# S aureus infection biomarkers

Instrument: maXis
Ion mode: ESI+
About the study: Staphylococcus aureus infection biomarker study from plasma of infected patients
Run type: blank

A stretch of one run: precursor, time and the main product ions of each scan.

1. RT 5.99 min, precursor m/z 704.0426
# m/z;Int.
184.073;999
185.078;120
186.086;92
553.418;55
644.013;507
645.023;102

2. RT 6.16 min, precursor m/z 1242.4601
# m/z;Int.
91.052;72
101.073;71
120.080;376
130.049;118
136.076;276
147.076;229
169.095;120
227.102;69
230.108;69
248.123;391
270.143;132
288.147;79
311.182;79
375.206;84
376.180;72
398.199;113
416.213;999
417.216;233
418.214;68
440.205;136
702.330;76
702.356;92

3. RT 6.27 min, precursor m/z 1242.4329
# m/z;Int.
120.080;411
129.104;104
130.048;141
136.077;196
147.081;151
169.097;171
184.071;103
230.113;225
248.126;485
269.125;106
270.150;342
288.160;154
344.178;103
381.177;121
398.199;186
416.217;999
417.216;272
440.216;115
557.271;104
702.344;124
944.483;109
945.462;106

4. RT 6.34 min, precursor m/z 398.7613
# m/z;Int.
119.085;52
124.997;145
163.018;272
181.023;107
184.071;265
216.977;86
241.082;54
295.194;71
311.192;56
313.211;79
319.191;511
321.203;53
331.218;147
337.204;999
338.207;180
339.222;60
341.202;71
355.207;60

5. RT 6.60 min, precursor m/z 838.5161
# m/z;Int.
146.982;148
153.143;52
184.072;999
262.043;81
478.335;140
575.509;206
576.512;138
597.485;197
598.491;79
721.479;232
722.470;61
780.562;278
781.564;165

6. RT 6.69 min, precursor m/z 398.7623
# m/z;Int.
86.092;45
124.999;59
163.018;126
165.011;49
166.063;80
181.023;87
184.073;86
185.077;55
190.962;47
216.976;69
313.203;153
319.160;66
319.194;423
320.189;55
323.187;39
331.211;162
335.197;57
337.204;999
338.208;186
339.215;75
355.214;59
361.232;52

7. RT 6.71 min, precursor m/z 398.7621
# m/z;Int.
86.092;82
99.045;32
124.999;108
137.004;49
163.015;225
181.030;93
184.072;142
216.977;75
264.265;52
295.004;42
295.201;52
313.207;149
317.181;35
319.194;580
320.193;63
321.202;41
331.214;164
337.205;999
338.208;183
339.219;74
357.224;33
360.208;44

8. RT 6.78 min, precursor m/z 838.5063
# m/z;Int.
135.111;51
146.982;315
184.073;999
185.076;138
478.327;75
502.330;72
506.359;48
575.513;87
576.503;60
578.251;77
597.477;258
598.500;52
721.477;239
722.484;51
780.551;393
781.565;174
782.554;47
838.509;63

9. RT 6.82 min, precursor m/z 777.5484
# m/z;Int.
86.100;39
95.087;41
109.104;79
123.114;45
146.981;999
184.046;90
184.073;919
239.238;48
367.189;41
443.258;40
478.331;148
479.338;73
502.326;331
503.330;128
504.334;51
575.503;400
576.500;154
582.952;42
597.483;674
598.494;204
721.478;436
722.484;78

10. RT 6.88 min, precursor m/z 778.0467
# m/z;Int.
86.099;54
123.116;44
146.981;999
165.155;32
184.073;704
185.068;35
239.240;48
465.236;125
478.275;37
478.322;163
502.326;251
503.327;36
503.362;39
504.351;39
575.501;373
576.509;96
597.483;702
598.490;210
721.472;471
722.184;36
722.479;144
737.422;51

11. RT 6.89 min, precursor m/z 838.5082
# m/z;Int.
86.096;76
107.088;65
146.981;274
184.073;999
185.077;46
364.972;36
502.333;49
575.506;118
576.509;38
597.478;135
598.497;43
721.472;192
722.483;77
723.480;40
780.554;235
781.553;99
782.573;46
834.599;51

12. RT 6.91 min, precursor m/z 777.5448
# m/z;Int.
86.089;45
146.983;999
164.995;45
184.039;46
184.072;659
263.238;70
441.234;56
443.265;65
465.239;46
478.259;47
478.329;283
479.335;106
502.334;365
503.326;120
575.504;268
576.494;47
577.520;54
597.487;626
598.438;71
598.489;226
721.488;347
722.488;65

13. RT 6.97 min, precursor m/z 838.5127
# m/z;Int.
91.055;37
97.100;39
124.997;36
146.980;339
184.044;64
184.073;999
185.076;131
478.323;78
502.332;102
504.340;42
575.506;127
580.252;55
597.479;181
598.494;64
721.475;337
722.476;85
722.527;53
723.484;45
780.553;383
781.555;180
836.498;35

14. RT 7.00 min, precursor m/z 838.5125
# m/z;Int.
104.107;69
125.001;44
146.982;268
184.073;999
185.080;143
263.230;46
478.328;65
502.327;107
503.327;53
523.219;44
575.516;59
580.263;47
597.489;157
598.491;91
599.498;66
721.477;236
722.491;71
780.556;393
781.555;218
782.535;48

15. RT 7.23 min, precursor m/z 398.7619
# m/z;Int.
86.096;134
124.998;148
163.013;228
166.059;28
181.025;87
184.074;227
216.978;62
295.196;62
313.205;127
314.211;38
315.209;29
319.193;376
320.200;95
321.184;29
331.217;138
332.218;36
337.204;999
338.165;34
338.210;148
339.220;77
341.192;41
355.212;42

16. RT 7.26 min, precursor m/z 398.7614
# m/z;Int.
86.096;62
124.999;84
128.989;32
162.941;25
163.014;152
181.024;33
184.074;166
216.979;64
262.255;25
313.201;81
314.204;41
319.193;320
320.199;86
331.216;100
332.219;35
337.150;45
337.204;999
338.207;176
339.209;67
341.200;24
355.221;53
360.222;32

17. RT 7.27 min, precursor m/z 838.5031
# m/z;Int.
86.097;45
124.996;32
146.983;117
184.072;999
185.079;75
262.050;58
478.333;72
502.323;36
503.331;35
549.237;24
575.501;54
577.481;27
597.484;125
598.494;57
721.475;54
722.481;49
780.417;28
780.557;196
781.551;50
783.571;25
836.538;24
838.501;28

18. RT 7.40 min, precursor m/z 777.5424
# m/z;Int.
86.094;24
95.087;29
123.115;46
146.981;742
184.072;999
185.076;95
263.236;46
443.265;22
465.237;72
478.269;21
478.327;148
479.334;27
502.328;205
503.340;68
504.335;34
575.502;261
576.505;59
597.484;595
598.486;141
721.476;399
722.486;140

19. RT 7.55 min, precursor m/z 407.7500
# m/z;Int.
86.095;133
124.999;213
142.993;76
157.014;139
163.015;594
164.996;88
167.000;96
169.014;99
174.989;165
179.039;85
184.073;999
185.013;204
189.007;205
190.995;100
199.002;78
225.042;86
239.059;113
240.060;87
262.255;79
264.267;149
334.170;233
335.165;153

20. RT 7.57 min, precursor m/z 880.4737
# m/z;Int.
102.090;77
104.107;79
184.074;500
265.993;46
283.016;57
284.005;51
303.979;55
305.980;999
306.987;193
307.979;64
342.332;42
478.326;75
502.321;83
503.351;57
506.350;55
550.168;44
575.498;69
576.246;42
603.540;60
794.551;43
880.468;119

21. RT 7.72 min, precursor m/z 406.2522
# m/z;Int.
125.000;242
140.987;103
142.979;95
153.019;91
163.015;536
169.018;122
170.997;168
174.992;245
177.020;92
181.024;107
182.992;117
184.072;999
185.011;93
189.004;478
191.000;101
203.020;168
225.045;108
226.044;110
257.998;93
262.245;109
264.266;228
334.168;217

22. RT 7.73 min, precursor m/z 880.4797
# m/z;Int.
86.097;36
104.107;171
184.072;754
185.076;42
268.004;56
283.990;38
286.000;41
296.977;51
303.983;113
305.981;999
306.975;184
502.316;50
575.500;78
602.265;36
783.559;32
880.469;112

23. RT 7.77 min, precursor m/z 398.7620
# m/z;Int.
86.082;43
86.096;50
124.995;116
162.943;41
163.014;236
180.955;33
181.023;41
184.072;255
185.074;30
203.062;46
216.980;81
264.274;37
295.197;36
313.203;94
319.195;246
321.210;36
331.215;58
337.205;999
338.212;181
339.214;120
357.239;36
360.216;32

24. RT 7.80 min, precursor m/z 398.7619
# m/z;Int.
82.984;43
86.095;82
115.962;48
125.000;140
136.993;53
163.015;125
181.018;62
184.072;453
216.973;52
295.193;58
313.199;56
319.156;103
319.195;418
320.196;57
321.209;66
331.218;135
337.204;999
338.141;51
338.198;131
339.213;55
340.229;66
355.210;121

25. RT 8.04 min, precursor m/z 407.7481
# m/z;Int.
86.094;148
124.998;232
142.998;80
153.020;74
155.006;64
163.014;278
169.018;92
170.997;63
172.988;88
174.989;175
181.024;122
184.072;999
184.986;92
185.010;176
189.006;238
199.027;91
203.022;122
262.251;80
264.269;71
333.150;89
334.176;92
335.167;103

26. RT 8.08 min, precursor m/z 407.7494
# m/z;Int.
86.096;111
124.999;294
157.016;134
163.016;402
167.003;100
174.987;186
176.986;87
181.012;80
181.028;110
183.035;87
184.072;999
185.013;158
186.073;82
187.005;108
189.004;203
199.027;84
203.019;123
239.059;102
262.250;179
264.265;131
334.173;146
335.168;114

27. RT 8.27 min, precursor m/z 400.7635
# m/z;Int.
86.098;68
95.085;69
115.961;48
124.998;118
184.074;999
185.075;71
191.008;49
194.053;53
208.067;48
236.051;53
257.113;49
258.003;83
264.261;86
272.988;47
296.053;57
319.203;63
321.222;47
331.216;66
337.202;153
338.197;50
339.223;67
373.962;57

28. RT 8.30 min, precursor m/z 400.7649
# m/z;Int.
115.965;56
125.000;52
144.993;30
154.013;33
156.996;39
157.018;28
167.035;37
168.979;49
184.072;999
185.078;33
208.024;31
222.964;48
255.999;71
258.005;36
260.000;40
262.250;50
263.266;32
264.267;102
313.200;51
319.188;36
337.209;102
339.218;31

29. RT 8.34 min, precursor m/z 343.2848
# m/z;Int.
82.059;43
86.094;48
96.081;48
98.986;58
107.087;40
125.000;263
184.074;999
185.072;82
264.267;572
265.266;145

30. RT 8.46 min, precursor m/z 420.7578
# m/z;Int.
86.087;80
125.000;431
130.998;78
140.984;86
152.996;102
157.014;91
163.015;426
167.037;125
169.027;85
170.997;112
174.988;179
176.988;102
181.050;91
184.070;999
185.005;79
187.000;103
189.003;333
199.025;84
203.012;132
225.043;112
227.056;91
334.162;86

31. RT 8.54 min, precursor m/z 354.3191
# m/z;Int.
86.094;71
98.985;26
124.999;129
184.072;999
185.075;44
236.239;75
237.238;26
256.266;25
264.267;522
265.269;94

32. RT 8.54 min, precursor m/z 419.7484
# m/z;Int.
125.000;275
153.990;97
154.968;159
157.018;113
159.009;101
163.015;487
169.015;130
170.996;173
174.988;315
176.984;114
177.017;145
181.026;128
184.072;999
185.010;175
185.075;94
189.006;228
191.000;104
198.998;126
203.020;159
219.035;97
225.036;95
335.163;111

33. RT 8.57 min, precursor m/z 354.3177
# m/z;Int.
86.093;37
98.983;37
104.105;35
125.000;199
184.072;999
185.079;69
236.234;68
237.242;23
256.256;22
264.269;517
265.273;48

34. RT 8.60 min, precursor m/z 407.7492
# m/z;Int.
86.092;60
98.985;80
109.098;78
124.999;141
142.998;98
157.015;86
163.016;237
167.040;63
170.990;121
172.989;94
174.991;105
176.987;113
183.039;118
184.073;999
185.027;58
185.074;149
189.005;189
190.997;68
195.069;68
211.028;77
262.250;194
264.265;135

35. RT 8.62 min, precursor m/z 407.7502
# m/z;Int.
86.098;118
125.002;245
142.989;67
155.010;73
163.014;280
172.990;85
179.029;61
181.018;91
184.073;999
185.009;80
185.052;61
186.080;103
189.006;122
191.001;108
203.017;76
219.071;67
262.256;87
263.258;72
264.266;124
334.175;99
335.171;123
341.189;75

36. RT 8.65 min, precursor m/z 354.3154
# m/z;Int.
98.983;25
124.999;185
184.074;999
185.077;124
236.235;78
264.267;444
265.273;123

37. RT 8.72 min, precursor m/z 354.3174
# m/z;Int.
86.090;27
98.984;31
121.103;38
125.000;124
184.038;28
184.072;999
185.075;82
236.238;103
256.259;28
264.268;388
265.270;134

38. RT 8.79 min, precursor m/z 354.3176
# m/z;Int.
98.983;43
104.104;51
124.999;117
184.072;999
185.075;48
223.070;43
225.046;38
236.232;68
264.267;277
265.273;139
266.997;41
268.976;66

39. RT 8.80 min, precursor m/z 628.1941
# m/z;Int.
149.045;67
167.055;129
223.063;723
224.062;113
225.043;505
226.043;73
266.999;109
281.050;123
285.008;626
286.010;158
287.006;75
299.061;743
300.063;179
301.059;99
341.016;66
355.069;999
356.069;347
357.067;182
359.027;337
360.030;114
371.099;89
373.080;72

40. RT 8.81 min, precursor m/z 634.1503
# m/z;Int.
169.057;100
223.056;108
224.070;70
225.055;134
226.042;101
227.044;119
264.267;76
287.008;259
288.009;87
299.044;72
299.069;101
302.059;88
355.066;78
356.065;121
357.069;201
358.071;331
359.064;126
361.025;72
362.026;77
372.093;66
634.148;999

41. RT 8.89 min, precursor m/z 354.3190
# m/z;Int.
94.075;53
99.062;66
124.998;169
184.073;999
185.078;61
264.270;249
265.274;149

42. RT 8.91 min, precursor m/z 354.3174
# m/z;Int.
111.053;54
124.972;83
124.997;177
184.072;999
185.076;114
236.236;81
264.267;539
265.262;92

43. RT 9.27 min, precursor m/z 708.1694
# m/z;Int.
184.072;521
185.075;104
186.078;42
223.060;73
224.063;46
225.058;85
285.007;40
287.004;42
299.061;55
300.062;54
301.060;102
355.070;75
356.070;92
357.069;172
358.068;119
359.030;42
359.065;61
360.028;44
361.025;68
362.027;67
431.086;42
708.168;999

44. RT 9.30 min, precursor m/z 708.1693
# m/z;Int.
168.054;39
184.072;999
185.076;198
186.075;66
223.061;52
225.041;68
225.060;63
226.042;48
285.005;46
287.010;56
299.062;53
300.066;55
301.056;97
355.065;52
356.070;73
357.067;160
358.068;121
359.050;79
360.024;44
361.023;112
362.029;67
708.169;759

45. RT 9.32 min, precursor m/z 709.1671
# m/z;Int.
86.097;58
184.073;636
185.075;213
186.077;138
301.058;58
302.056;52
357.067;78
358.068;124
707.070;38
707.165;999
709.169;469

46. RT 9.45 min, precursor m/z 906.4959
# m/z;Int.
101.083;29
104.106;51
184.074;250
245.962;31
246.904;53
266.990;30
268.002;49
283.021;86
283.996;79
303.993;79
305.934;58
305.981;999
306.982;231
625.528;42
626.542;25
627.524;73
649.513;25
904.466;33
904.711;29
906.493;111

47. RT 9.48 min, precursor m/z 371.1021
# m/z;Int.
149.048;37
151.028;34
167.056;134
169.033;59
184.077;62
250.969;46
267.000;390
267.993;66
268.976;259
269.977;40
270.975;29
281.054;151
283.036;83
284.038;60
285.009;999
286.013;265
287.003;108
299.063;281
300.063;54
301.060;63
303.019;110

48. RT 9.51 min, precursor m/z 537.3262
# m/z;Int.
147.120;45
225.051;30
253.041;738
254.045;150
271.062;40
281.292;100
282.280;409
283.259;33
283.284;45
284.283;33
299.064;59
299.301;63
300.306;57
309.106;833
310.109;159
363.170;36
365.070;32
365.168;999
366.172;183
367.170;30
421.231;104
499.272;162

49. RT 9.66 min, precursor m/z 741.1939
# m/z;Int.
147.065;69
149.044;185
167.054;405
184.072;219
221.084;103
225.043;288
239.094;333
240.095;64
281.050;210
285.010;87
299.061;999
300.062;253
301.057;122
341.019;132
344.975;192
355.069;155
359.027;454
360.030;173
361.027;100
415.037;199
416.038;81
429.087;65

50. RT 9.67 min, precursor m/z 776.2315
# m/z;Int.
149.044;69
167.055;99
184.073;269
223.063;306
224.066;66
225.043;155
281.050;106
285.009;250
297.081;71
299.061;475
300.062;134
341.018;86
355.069;999
356.070;313
357.068;152
359.028;415
360.028;124
371.100;235
372.101;80
373.086;79
429.087;181
430.088;69

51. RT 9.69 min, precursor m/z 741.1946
# m/z;Int.
147.065;65
149.045;211
167.054;408
184.073;140
221.083;91
225.042;304
239.094;334
281.051;238
282.049;63
285.010;117
299.060;999
300.061;240
301.058;115
341.018;112
344.976;136
355.069;135
359.028;485
360.028;158
361.025;89
415.036;186
416.034;84
429.087;73

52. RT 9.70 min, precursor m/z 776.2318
# m/z;Int.
149.043;72
167.054;126
184.072;436
223.064;338
224.063;75
225.043;145
281.051;129
285.009;279
286.010;80
299.061;613
300.060;138
341.018;92
355.069;999
356.070;366
357.069;165
359.027;506
360.027;141
361.027;100
371.101;244
373.085;86
429.089;180
430.087;87

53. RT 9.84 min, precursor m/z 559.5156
# m/z;Int.
559.384;19
559.516;999

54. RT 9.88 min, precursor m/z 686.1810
# m/z;Int.
167.052;85
223.063;893
224.065;137
225.044;432
226.046;108
227.035;79
267.005;68
281.052;234
283.057;76
284.974;80
285.010;370
297.079;123
299.062;999
300.060;230
301.057;150
355.071;876
356.073;262
357.066;153
359.026;195
360.021;70
372.099;66
429.083;218

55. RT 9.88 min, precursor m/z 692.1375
# m/z;Int.
223.070;80
224.078;41
225.062;60
227.037;48
286.011;54
302.056;64
355.073;71
356.074;85
357.061;116
359.071;43
361.012;41
374.103;55
692.140;999

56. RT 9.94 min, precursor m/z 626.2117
# m/z;Int.
204.971;107
223.061;329
225.040;224
281.048;112
285.010;431
299.062;455
300.056;89
301.048;70
355.071;439
356.068;225
359.027;191
360.020;96
393.973;90
457.982;80
477.987;108
478.990;158
540.010;70
541.004;169
559.020;118
622.028;137
623.027;999
624.032;284

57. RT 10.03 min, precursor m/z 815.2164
# m/z;Int.
149.045;152
167.054;334
184.073;891
185.077;80
221.084;144
225.043;261
239.094;617
240.094;167
281.050;147
285.008;323
299.060;878
300.061;217
301.060;122
344.975;116
355.069;999
356.067;321
357.065;147
359.029;355
360.027;85
415.037;185
418.998;130
429.089;76

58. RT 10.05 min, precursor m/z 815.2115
# m/z;Int.
149.045;155
167.053;250
168.057;74
184.072;825
221.084;128
225.042;312
239.094;580
240.098;108
266.998;78
281.051;169
285.009;310
299.062;702
300.062;173
301.063;88
344.975;107
355.069;999
356.069;348
357.067;184
359.027;314
415.034;213
416.035;83
418.995;88

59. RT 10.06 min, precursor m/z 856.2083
# m/z;Int.
167.053;116
223.063;195
285.012;131
286.007;150
287.008;74
299.065;237
300.068;104
301.063;132
355.069;380
356.070;378
357.066;481
358.069;345
359.028;195
360.027;188
361.027;151
362.021;120
371.099;98
372.099;132
373.097;167
431.087;121
432.092;85
856.213;999

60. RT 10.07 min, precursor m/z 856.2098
# m/z;Int.
223.058;220
224.061;130
283.048;108
286.009;176
287.004;185
299.059;326
300.064;130
301.055;215
355.070;389
356.073;370
357.067;793
358.066;220
359.029;230
360.029;225
361.024;270
362.022;123
363.015;100
371.097;99
373.095;152
375.083;130
431.082;146
856.208;999
